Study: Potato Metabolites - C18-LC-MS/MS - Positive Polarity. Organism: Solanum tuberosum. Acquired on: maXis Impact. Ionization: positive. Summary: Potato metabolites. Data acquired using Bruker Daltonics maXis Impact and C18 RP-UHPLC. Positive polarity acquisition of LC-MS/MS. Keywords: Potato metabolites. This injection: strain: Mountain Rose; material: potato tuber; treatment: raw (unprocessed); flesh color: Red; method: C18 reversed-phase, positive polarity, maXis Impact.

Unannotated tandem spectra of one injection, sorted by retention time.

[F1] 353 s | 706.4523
<peaks>
706.4515 <999>
</peaks>

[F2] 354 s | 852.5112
<peaks>
850.4951 <18>
852.5098 <999>
</peaks>

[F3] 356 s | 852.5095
<peaks>
850.4940 <26>
852.5087 <999>
</peaks>

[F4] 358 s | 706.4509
<peaks>
99.0444 <99>
129.0596 <101>
129.1016 <131>
147.0506 <99>
155.0852 <67>
272.1254 <78>
279.0945 <131>
312.1515 <94>
327.1616 <73>
350.1391 <74>
373.1766 <88>
383.3298 <67>
397.3313 <82>
431.1003 <67>
502.3592 <68>
622.0387 <92>
704.4322 <169>
706.4524 <999>
</peaks>

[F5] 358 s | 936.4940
<peaks>
93.0723 <47>
105.0861 <42>
209.0949 <45>
227.1001 <54>
228.1095 <42>
245.1090 <68>
269.9312 <42>
271.0576 <44>
298.1753 <48>
660.0194 <48>
754.4062 <39>
762.9261 <43>
763.4368 <39>
892.5032 <176>
893.4995 <79>
930.3083 <40>
934.5130 <81>
936.4967 <999>
</peaks>

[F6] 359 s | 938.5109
<peaks>
129.1057 <15>
189.0762 <19>
255.0625 <11>
344.1726 <10>
380.3283 <13>
494.0557 <12>
515.7592 <12>
617.1460 <11>
675.1955 <12>
734.4436 <12>
827.3632 <10>
892.5002 <21>
893.5110 <16>
894.5155 <102>
895.5196 <55>
896.5291 <11>
936.4963 <99>
938.5073 <999>
</peaks>

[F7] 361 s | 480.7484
<peaks>
83.0673 <80>
85.0308 <75>
98.0988 <108>
111.0420 <100>
113.0587 <57>
127.0000 <58>
129.0534 <320>
150.1319 <70>
166.0510 <80>
189.0763 <109>
255.0472 <157>
380.3298 <101>
398.3393 <999>
399.3431 <374>
400.3436 <98>
426.3303 <70>
458.7508 <91>
480.7496 <136>
</peaks>

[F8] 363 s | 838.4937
<peaks>
86.1046 <26>
97.0285 <24>
102.0529 <26>
110.0693 <21>
129.0527 <19>
177.0515 <19>
211.1796 <23>
321.1989 <22>
358.1871 <20>
379.1017 <24>
446.1281 <20>
451.1651 <21>
467.7134 <20>
552.0768 <20>
604.1352 <19>
664.8092 <19>
815.1519 <21>
838.4920 <999>
</peaks>

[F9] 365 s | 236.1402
<peaks>
83.0927 <31>
96.0243 <42>
123.1192 <52>
124.1117 <106>
136.0519 <362>
137.0528 <43>
138.0494 <130>
142.1225 <999>
143.1261 <110>
236.1399 <31>
</peaks>

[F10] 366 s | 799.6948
<peaks>
84.0460 <159>
177.0660 <164>
183.1509 <231>
185.1644 <912>
189.1184 <275>
199.1077 <298>
211.1455 <205>
213.1583 <999>
214.1663 <187>
227.0991 <662>
228.1048 <252>
326.1714 <252>
340.1900 <182>
469.4051 <164>
643.3372 <195>
706.6566 <177>
718.3854 <162>
718.6583 <193>
</peaks>

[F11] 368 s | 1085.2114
<peaks>
116.0717 <999>
120.0797 <187>
129.1013 <175>
136.0754 <470>
143.1191 <165>
187.1454 <484>
217.1307 <358>
245.1289 <175>
264.1400 <203>
325.1189 <165>
360.1933 <158>
988.9323 <161>
1073.7179 <195>
1080.2328 <245>
1080.4767 <311>
1080.7100 <429>
1081.2216 <261>
1085.2212 <456>
</peaks>

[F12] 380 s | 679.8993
<peaks>
86.0964 <271>
129.1019 <512>
147.1114 <256>
185.1634 <606>
186.1704 <157>
213.1550 <484>
226.1544 <363>
229.1236 <195>
260.1904 <231>
271.0561 <145>
328.1859 <203>
357.2465 <583>
358.2502 <188>
417.2023 <147>
447.1620 <152>
622.0283 <999>
623.0339 <223>
645.3323 <155>
</peaks>

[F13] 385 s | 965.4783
<peaks>
109.0301 <134>
127.0386 <163>
145.0506 <425>
163.0599 <803>
164.0605 <116>
165.0738 <121>
179.1408 <156>
245.2247 <151>
263.2386 <161>
279.2379 <177>
281.2451 <999>
282.2482 <317>
289.0927 <215>
299.2575 <562>
300.2616 <201>
317.2658 <183>
325.1105 <395>
689.2096 <150>
</peaks>

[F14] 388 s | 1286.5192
<peaks>
120.0830 <772>
130.0635 <667>
159.0915 <613>
185.1681 <336>
212.0993 <328>
258.1096 <308>
283.1415 <312>
402.2166 <343>
1071.1791 <300>
1208.8029 <367>
1241.1760 <386>
1246.5048 <371>
1273.1949 <347>
1276.8403 <359>
1279.8682 <386>
1280.2728 <320>
1280.5233 <363>
1286.5254 <999>
</peaks>

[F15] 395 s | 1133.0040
<peaks>
86.0975 <110>
115.0890 <65>
116.0701 <247>
136.0747 <70>
143.1191 <69>
159.0741 <70>
171.1158 <70>
185.1642 <999>
186.1693 <269>
187.1434 <101>
213.1594 <247>
214.1593 <90>
217.1323 <178>
753.3707 <65>
1081.6644 <68>
1102.6100 <65>
1119.2775 <66>
1133.0065 <264>
</peaks>

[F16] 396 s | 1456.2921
<peaks>
116.0707 <868>
163.0626 <584>
229.1523 <999>
230.1690 <330>
232.0983 <326>
256.1497 <407>
325.1066 <904>
1218.2413 <339>
1330.0413 <344>
1381.2930 <339>
1411.4393 <366>
1417.4259 <366>
1417.6158 <565>
1417.9604 <484>
1418.2498 <353>
1418.9440 <511>
1439.9739 <439>
1450.2830 <339>
</peaks>

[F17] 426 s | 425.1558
<peaks>
91.0538 <161>
111.0466 <110>
118.9821 <103>
120.0821 <105>
154.1333 <99>
174.1045 <101>
208.9720 <103>
237.0281 <127>
248.2056 <127>
299.1239 <108>
305.1106 <99>
331.2190 <103>
347.1431 <103>
366.6697 <99>
379.1094 <99>
384.2642 <110>
407.1429 <103>
425.1543 <999>
</peaks>

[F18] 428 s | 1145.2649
<peaks>
86.0978 <145>
116.0724 <357>
117.0740 <230>
118.0816 <129>
120.0844 <119>
136.0732 <234>
154.1679 <113>
170.1110 <129>
185.1643 <999>
186.1691 <153>
187.1429 <125>
213.1591 <228>
229.1603 <194>
272.1615 <232>
365.1029 <125>
536.9240 <103>
698.5137 <155>
1139.9333 <151>
</peaks>

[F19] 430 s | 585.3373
<peaks>
79.0559 <107>
115.0415 <125>
123.1163 <736>
145.0486 <166>
158.0858 <149>
202.1066 <665>
203.1171 <130>
216.1191 <459>
228.1198 <121>
284.1826 <116>
324.2141 <424>
325.2144 <130>
371.2178 <999>
372.2188 <213>
397.2345 <130>
538.3400 <139>
558.0201 <139>
585.3381 <331>
</peaks>

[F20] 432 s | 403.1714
<peaks>
78.9286 <137>
84.0474 <145>
91.0547 <352>
96.0458 <135>
113.0587 <187>
115.9614 <127>
117.9583 <230>
119.0498 <999>
127.1018 <147>
132.9625 <150>
133.9710 <140>
136.9864 <152>
147.0770 <152>
149.0249 <157>
164.0356 <145>
311.9444 <130>
318.2735 <260>
370.9503 <147>
</peaks>

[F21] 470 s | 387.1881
<peaks>
91.0551 <36>
93.0703 <36>
95.0535 <57>
105.0712 <73>
119.0488 <576>
119.0856 <33>
120.0526 <117>
147.1193 <58>
175.0156 <999>
176.0191 <66>
177.0212 <46>
186.0565 <33>
193.0270 <77>
227.0444 <154>
231.0775 <196>
275.0663 <185>
331.1302 <596>
332.1329 <94>
</peaks>

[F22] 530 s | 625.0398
<peaks>
393.9674 <47>
455.9882 <31>
475.9945 <41>
477.9875 <69>
540.0054 <194>
541.0079 <41>
558.0178 <58>
622.0281 <999>
623.0327 <400>
</peaks>

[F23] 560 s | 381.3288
<peaks>
55.0207 <98>
94.8686 <80>
117.9973 <89>
127.0398 <83>
129.0437 <132>
133.0863 <87>
145.0447 <87>
167.9627 <95>
180.1029 <83>
227.9794 <78>
236.9892 <91>
243.1816 <74>
282.9955 <106>
289.1058 <76>
343.9968 <74>
363.3126 <137>
379.3610 <78>
381.3316 <999>
</peaks>

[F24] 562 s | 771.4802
<peaks>
120.0821 <104>
221.0085 <79>
223.1270 <78>
291.2396 <87>
311.2003 <72>
338.1216 <91>
381.2494 <97>
392.8711 <89>
395.7494 <74>
403.8357 <78>
421.8898 <78>
431.6865 <95>
551.9739 <85>
602.0143 <78>
696.9745 <74>
769.4974 <89>
769.9112 <87>
771.4846 <999>
</peaks>

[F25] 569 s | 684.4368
<peaks>
151.0045 <73>
156.0772 <59>
185.0841 <82>
280.0266 <57>
333.2076 <53>
345.1522 <63>
350.8718 <76>
385.9460 <59>
397.2184 <56>
403.2487 <53>
411.8668 <55>
477.9877 <69>
571.4308 <55>
580.4446 <59>
622.0258 <752>
623.0275 <189>
624.8406 <56>
684.4324 <999>
</peaks>

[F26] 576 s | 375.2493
<peaks>
118.9431 <55>
126.9562 <46>
140.9948 <36>
160.0367 <40>
162.0478 <35>
193.0008 <45>
202.1250 <62>
238.0035 <34>
249.1062 <109>
262.0223 <43>
269.8854 <35>
288.0926 <36>
311.9515 <44>
315.1378 <70>
342.2328 <38>
365.8631 <37>
371.1588 <38>
375.2492 <999>
</peaks>

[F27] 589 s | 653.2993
<peaks>
109.1002 <133>
137.0979 <85>
165.0896 <362>
168.0651 <79>
181.0301 <82>
251.7296 <81>
385.1847 <77>
408.9866 <79>
409.0731 <107>
500.2237 <105>
523.1602 <90>
541.1721 <384>
542.1729 <110>
579.2361 <138>
597.2441 <319>
598.2369 <102>
635.2979 <90>
653.3017 <999>
</peaks>

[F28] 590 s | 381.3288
<peaks>
95.0081 <111>
111.0357 <122>
120.0996 <138>
127.0503 <105>
131.9670 <126>
145.0456 <246>
174.9109 <95>
224.0874 <111>
232.9236 <101>
309.9249 <107>
345.2767 <118>
347.2917 <229>
348.2992 <99>
361.3034 <120>
363.3188 <231>
365.3027 <101>
366.3501 <99>
381.3278 <999>
</peaks>

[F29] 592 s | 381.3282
<peaks>
101.0491 <102>
111.0377 <316>
114.0121 <129>
117.9542 <90>
118.0384 <102>
127.0301 <298>
129.0509 <301>
145.0429 <358>
147.0047 <119>
181.1237 <137>
199.9710 <100>
247.9581 <102>
347.2788 <117>
361.3081 <100>
363.3154 <187>
364.3192 <169>
365.3010 <135>
381.3303 <999>
</peaks>

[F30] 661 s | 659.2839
<peaks>
100.0980 <111>
121.0690 <77>
133.0771 <120>
138.0590 <116>
145.8715 <81>
190.9786 <77>
234.0903 <107>
241.9028 <107>
273.2176 <74>
291.2296 <74>
306.8975 <103>
310.9233 <72>
353.9662 <74>
358.9439 <79>
393.0959 <83>
432.8607 <77>
526.0557 <74>
659.2899 <999>
</peaks>

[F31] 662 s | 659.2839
<peaks>
147.1144 <24>
177.1188 <20>
189.1529 <23>
245.2261 <20>
258.8200 <20>
296.1019 <20>
337.0512 <19>
413.7289 <19>
436.9698 <19>
526.1761 <24>
582.2462 <61>
583.2556 <64>
586.8427 <20>
639.3048 <82>
640.3085 <29>
640.3632 <25>
644.4553 <27>
659.2884 <999>
</peaks>

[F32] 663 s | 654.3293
<peaks>
133.0954 <35>
147.1167 <71>
148.1218 <30>
239.0410 <35>
260.9924 <38>
337.0226 <77>
393.0865 <206>
469.1155 <75>
525.1792 <267>
526.1806 <130>
527.1810 <35>
581.2403 <999>
582.2443 <451>
583.2491 <97>
637.3062 <756>
638.3065 <359>
639.3084 <72>
</peaks>

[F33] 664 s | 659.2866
<peaks>
337.0168 <10>
338.0249 <6>
391.1612 <9>
392.1759 <7>
393.0798 <6>
394.0890 <9>
526.1902 <16>
527.1802 <14>
581.2380 <16>
582.2440 <14>
583.2473 <39>
584.2507 <12>
585.2491 <6>
637.3062 <10>
639.3154 <34>
639.3752 <9>
640.3099 <12>
659.2862 <999>
</peaks>

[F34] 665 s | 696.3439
<peaks>
337.0228 <52>
393.0858 <137>
469.1176 <36>
525.1772 <180>
526.1826 <51>
581.2413 <544>
582.2437 <216>
583.2484 <65>
637.3041 <420>
638.3060 <174>
639.3108 <36>
659.2864 <999>
660.2958 <43>
</peaks>

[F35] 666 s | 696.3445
<peaks>
189.1700 <45>
243.0886 <33>
283.1161 <42>
337.0212 <73>
393.0850 <70>
469.1107 <43>
525.1780 <155>
526.1880 <79>
581.2386 <637>
582.2479 <203>
585.4709 <33>
637.3026 <360>
638.3134 <141>
659.2886 <999>
660.2854 <59>
661.2994 <36>
666.6425 <37>
677.2870 <43>
</peaks>

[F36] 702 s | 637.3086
<peaks>
83.0510 <95>
97.0971 <76>
147.1148 <76>
160.9360 <80>
190.1113 <112>
199.1677 <97>
224.8888 <103>
313.1431 <91>
315.0071 <93>
350.1979 <89>
358.8987 <103>
361.9222 <87>
363.1841 <99>
393.0876 <275>
431.8973 <85>
443.7417 <93>
449.1539 <120>
637.3027 <999>
</peaks>

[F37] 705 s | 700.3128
<peaks>
107.9673 <93>
136.0827 <80>
246.9355 <87>
258.9609 <76>
269.8691 <85>
313.2733 <85>
333.9230 <76>
335.8952 <80>
369.1870 <87>
395.2316 <99>
596.8997 <80>
638.3091 <114>
659.2864 <999>
659.4642 <91>
660.2969 <207>
660.3563 <133>
661.3036 <112>
677.2945 <173>
</peaks>

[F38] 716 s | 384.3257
<peaks>
112.0420 <116>
114.0928 <111>
115.0143 <123>
128.0293 <89>
129.0425 <82>
129.0731 <70>
130.0463 <98>
157.0999 <84>
160.1298 <68>
185.8749 <77>
278.9994 <64>
312.8055 <70>
328.7799 <64>
343.0830 <66>
344.3305 <134>
354.9844 <77>
382.3348 <159>
384.3292 <999>
</peaks>

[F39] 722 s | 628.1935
<peaks>
149.0426 <230>
207.0324 <208>
223.0631 <600>
224.0622 <206>
225.0430 <348>
267.9980 <180>
281.0488 <239>
285.0099 <380>
299.0625 <513>
300.0642 <167>
341.0168 <175>
355.0692 <999>
356.0714 <335>
357.0638 <418>
359.0288 <280>
371.1002 <344>
372.1034 <170>
429.0829 <133>
</peaks>

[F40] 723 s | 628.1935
<peaks>
223.0635 <345>
224.0650 <137>
225.0440 <221>
226.0377 <105>
266.9984 <280>
281.0506 <177>
285.0095 <519>
287.0081 <105>
297.0854 <139>
299.0613 <469>
341.0164 <222>
355.0690 <999>
356.0678 <177>
357.0662 <237>
359.0283 <263>
360.0298 <124>
371.1054 <166>
481.0210 <106>
</peaks>

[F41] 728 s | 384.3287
<peaks>
116.0209 <75>
129.0551 <62>
132.0539 <57>
137.0656 <50>
143.9576 <53>
148.0094 <52>
169.0133 <63>
179.0053 <55>
184.0550 <52>
192.9401 <49>
197.1135 <48>
210.8186 <48>
230.1131 <55>
249.7650 <72>
355.0257 <57>
366.3007 <50>
382.3260 <57>
384.3280 <999>
</peaks>

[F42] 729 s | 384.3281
<peaks>
93.0147 <53>
104.0532 <63>
107.0808 <64>
129.0505 <91>
130.0418 <51>
130.0644 <60>
135.0016 <54>
142.9422 <53>
173.0986 <74>
189.0327 <67>
217.1064 <53>
233.9718 <68>
252.9552 <61>
255.9206 <64>
344.3304 <116>
364.3131 <94>
382.3355 <73>
384.3286 <999>
</peaks>

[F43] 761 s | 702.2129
<peaks>
149.0499 <431>
167.0559 <307>
223.0632 <757>
225.0441 <288>
266.9979 <300>
281.0477 <408>
285.0095 <498>
286.0117 <166>
299.0607 <738>
355.0688 <999>
356.0663 <440>
357.0687 <220>
359.0269 <564>
361.0254 <319>
371.0966 <182>
429.0904 <375>
430.0894 <191>
431.0916 <172>
</peaks>

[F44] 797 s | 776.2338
<peaks>
167.0540 <161>
223.0626 <411>
225.0390 <204>
266.9990 <205>
281.0524 <365>
285.0069 <241>
286.0103 <134>
297.0873 <240>
299.0632 <502>
341.0151 <310>
342.0154 <187>
355.0698 <999>
356.0707 <305>
357.0630 <458>
359.0278 <359>
371.1002 <484>
429.0879 <227>
430.0888 <199>
</peaks>

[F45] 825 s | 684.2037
<peaks>
147.0676 <335>
149.0430 <264>
207.0328 <228>
221.0856 <311>
222.0875 <202>
225.0427 <586>
239.0944 <698>
281.0496 <264>
299.0648 <247>
341.0126 <666>
343.0035 <191>
355.0700 <572>
356.0635 <329>
357.0685 <223>
359.0251 <999>
360.0281 <187>
429.0846 <582>
430.0893 <294>
</peaks>

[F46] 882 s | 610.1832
<peaks>
147.0643 <281>
149.0451 <310>
221.0823 <539>
239.0964 <273>
266.9993 <361>
281.0510 <443>
282.0499 <310>
285.0077 <488>
299.0624 <468>
301.0679 <181>
344.9795 <169>
345.9834 <197>
355.0717 <999>
356.0693 <695>
357.0689 <245>
400.9838 <236>
415.0327 <233>
418.9978 <231>
</peaks>
